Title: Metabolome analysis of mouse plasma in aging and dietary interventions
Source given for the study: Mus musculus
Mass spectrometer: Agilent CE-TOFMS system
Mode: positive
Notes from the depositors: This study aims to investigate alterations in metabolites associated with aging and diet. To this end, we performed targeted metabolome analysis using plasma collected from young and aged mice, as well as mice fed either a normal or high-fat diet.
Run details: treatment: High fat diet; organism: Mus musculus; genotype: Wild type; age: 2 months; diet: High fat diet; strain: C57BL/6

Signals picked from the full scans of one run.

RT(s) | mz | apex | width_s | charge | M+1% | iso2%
954 | 132.103 | 2.9e5 | 5 | 1 | 8 | 1
955 | 65.429 | 3.4e4 | 6 | - | - | -
956 | 276.216 | 1.5e5 | 7 | 1 | 15 | 3
956 | 65.383 | 4.0e4 | 4 | - | - | -
958 | 65.514 | 2.9e4 | 13 | - | - | -
963 | 149.011 | 2.5e4 | 9 | - | - | -
964 | 65.429 | 3.5e4 | 9 | - | - | -
966 | 133.060 | 5.9e4 | 7 | - | - | -
967 | 316.215 | 2.7e4 | 7 | 1 | 19 | -
971 | 120.067 | 1.6e5 | 5 | 1 | 6 | 2
975 | 65.514 | 2.5e4 | 13 | - | - | -
977 | 149.011 | 2.4e4 | 6 | 1 | 5 | -
980 | 149.007 | 2.3e4 | 8 | - | - | -
980 | 65.429 | 3.5e4 | 3 | - | - | -
981 | 65.397 | 3.7e4 | 7 | - | - | -
982 | 65.323 | 5.9e4 | 17 | - | - | -
992 | 150.060 | 6.9e4 | 5 | - | - | -
993 | 151.050 | 1.7e4 | 5 | - | - | -
994 | 147.076 | 4.6e5 | 6 | - | - | -
994 | 148.083 | 2.9e4 | 7 | - | - | -
1001 | 116.071 | 2.3e5 | 6 | - | - | -
1001 | 117.080 | 1.6e4 | 3 | - | - | -
1003 | 65.397 | 3.6e4 | 9 | - | - | -
1003 | 149.011 | 2.6e4 | 10 | - | - | -
1008 | 65.514 | 2.5e4 | 7 | - | - | -
1011 | 149.007 | 2.5e4 | 11 | - | - | -
1012 | 148.062 | 2.2e4 | 5 | - | - | -
1014 | 65.285 | 6.4e4 | 67 | - | - | -
1014 | 65.323 | 5.8e4 | 3 | - | - | -
1016 | 149.011 | 2.9e4 | 7 | - | - | -
1016 | 167.019 | 2.4e4 | 72 | - | - | -
1020 | 205.098 | 1.4e5 | 6 | 1 | 10 | 1
1023 | 176.107 | 6.8e4 | 6 | 1 | 8 | -
1024 | 65.323 | 5.8e4 | 8 | - | - | -
1028 | 166.088 | 1.0e5 | 6 | - | - | -
1028 | 65.327 | 5.8e4 | 5 | - | - | -
1028 | 149.011 | 2.4e4 | 11 | - | - | -
1028 | 167.023 | 2.1e4 | 4 | - | - | -
1030 | 65.514 | 2.4e4 | 7 | - | - | -
1038 | 149.011 | 2.5e4 | 5 | - | - | -
1045 | 118.086 | 6.4e4 | 6 | 1 | 7 | -
1046 | 65.327 | 5.8e4 | 11 | - | - | -
1049 | 65.669 | 1.7e4 | 7 | - | - | -
1050 | 65.323 | 5.9e4 | 15 | - | - | -
1053 | 149.011 | 2.5e4 | 5 | - | - | -
1053 | 183.085 | 1.8e4 | 6 | 1 | 11 | -
1056 | 65.368 | 4.5e4 | 4 | - | - | -
1060 | 65.258 | 8.3e4 | 23 | - | - | -
1061 | 65.587 | 2.4e4 | 5 | - | - | -
1062 | 167.019 | 2.2e4 | 23 | - | - | -
1065 | 65.285 | 6.4e4 | 23 | - | - | -
1065 | 149.007 | 2.5e4 | 19 | - | - | -
1070 | 167.019 | 2.2e4 | 5 | - | - | -
1072 | 65.323 | 5.9e4 | 35 | - | - | -
1073 | 65.285 | 6.4e4 | 17 | - | - | -
1078 | 149.011 | 2.8e4 | 31 | 1 | 4 | -
1078 | 167.023 | 2.1e4 | 13 | - | - | -
1084 | 65.258 | 8.4e4 | 17 | - | - | -
1088 | 65.266 | 8.1e4 | 5 | - | - | -
1088 | 65.514 | 2.9e4 | 5 | - | - | -
1095 | 65.373 | 4.5e4 | 10 | - | - | -
1104 | 65.323 | 5.9e4 | 27 | - | - | -
1104 | 149.011 | 2.7e4 | 9 | 1 | 5 | -
1104 | 167.019 | 2.1e4 | 25 | - | - | -
1106 | 65.266 | 8.1e4 | 5 | - | - | -
1107 | 65.475 | 3.1e4 | 5 | - | - | -
1109 | 182.048 | 2.2e5 | 7 | 1 | 6 | 5
1112 | 149.011 | 2.5e4 | 4 | - | - | -
1112 | 167.023 | 2.2e4 | 5 | - | - | -
1114 | 65.490 | 2.8e4 | 7 | - | - | -
1115 | 65.607 | 2.0e4 | 5 | - | - | -
1121 | 167.023 | 2.1e4 | 7 | - | - | -
1122 | 65.373 | 4.4e4 | 9 | - | - | -
1122 | 65.285 | 6.4e4 | 52 | - | - | -
1123 | 65.258 | 8.3e4 | 52 | - | - | -
1126 | 65.397 | 3.6e4 | 11 | - | - | -
1127 | 65.351 | 4.5e4 | 11 | - | - | -
1129 | 65.429 | 3.5e4 | 6 | - | - | -
1129 | 149.011 | 2.7e4 | 11 | - | - | -
1134 | 65.327 | 5.9e4 | 45 | - | - | -
1136 | 149.011 | 2.8e4 | 6 | - | - | -
1136 | 167.019 | 2.2e4 | 31 | - | - | -
1141 | 167.023 | 2.1e4 | 5 | - | - | -
1142 | 65.429 | 3.5e4 | 6 | - | - | -
1142 | 65.397 | 3.6e4 | 8 | - | - | -
1144 | 65.631 | 1.8e4 | 5 | - | - | -
1147 | 167.023 | 2.2e4 | 8 | - | - | -
1148 | 149.011 | 2.7e4 | 5 | - | - | -
1152 | 149.007 | 2.3e4 | 8 | - | - | -
1158 | 65.323 | 5.9e4 | 21 | - | - | -
1161 | 149.011 | 2.9e4 | 19 | - | - | -
1161 | 167.019 | 2.4e4 | 15 | - | - | -
1166 | 65.429 | 3.5e4 | 11 | - | - | -
1173 | 65.397 | 3.6e4 | 5 | - | - | -
1175 | 167.019 | 2.0e4 | 16 | - | - | -
1184 | 65.258 | 8.3e4 | 47 | - | - | -
1188 | 65.327 | 5.9e4 | 7 | - | - | -
1188 | 65.373 | 4.5e4 | 5 | - | - | -
1194 | 167.023 | 2.1e4 | 11 | - | - | -
1197 | 149.011 | 2.6e4 | 18 | - | - | -
